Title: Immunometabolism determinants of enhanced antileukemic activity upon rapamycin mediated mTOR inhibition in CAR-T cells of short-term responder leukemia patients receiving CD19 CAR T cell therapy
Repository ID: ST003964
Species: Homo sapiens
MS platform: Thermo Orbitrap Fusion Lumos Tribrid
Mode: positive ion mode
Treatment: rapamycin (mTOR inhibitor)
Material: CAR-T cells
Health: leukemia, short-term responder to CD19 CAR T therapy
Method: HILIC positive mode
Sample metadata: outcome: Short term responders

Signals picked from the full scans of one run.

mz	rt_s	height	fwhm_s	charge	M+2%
381.2973	3	1.2e6	1	-	-
250.9879	3	5.4e5	1	-	-
130.1590	3	9.7e5	2	-	-
276.1959	3	4.6e5	4	-	-
157.9746	3	4.4e5	10	-	-
106.0862	3	4.0e5	55	-	-
336.3262	3	3.9e5	2	-	-
118.1226	3	3.8e5	2	-	-
149.0597	3	2.5e5	4	-	-
123.1168	3	2.3e5	2	-	-
356.8412	3	2.0e5	2	-	-
153.0910	3	1.7e5	6	-	-
258.1101	3	1.6e5	3	-	-
354.3367	3	1.6e5	6	-	-
167.1067	3	1.6e5	4	-	-
209.1536	3	1.5e5	28	-	-
366.3728	3	1.5e5	2	-	-
194.1175	3	1.4e5	22	-	-
393.2982	3	1.4e5	4	-	-
250.1791	3	1.3e5	10	-	-
237.1120	3	1.3e5	8	-	-
295.1905	3	1.3e5	6	-	-
579.9084	3	1.2e5	3	-	-
647.4584	4	1.5e6	12	1	13
271.0143	4	9.0e5	18	-	-
100.0757	4	7.4e5	2	-	-
311.1855	4	5.3e5	6	1	-
207.1240	4	4.6e5	56	-	-
163.1329	4	3.8e5	4	-	-
708.5105	4	2.9e5	6	-	-
158.1539	4	2.3e5	8	-	-
334.1860	4	2.0e5	6	-	-
169.0859	4	1.7e5	8	-	-
290.2148	4	1.6e5	3	-	-
209.1173	4	1.5e5	6	-	-
153.0633	4	1.4e5	6	-	-
89.0597	4	1.2e5	26	-	-
103.1310	5	5.9e5	3	-	-
186.9933	5	1.9e5	22	-	-
193.1224	5	1.4e5	55	-	-
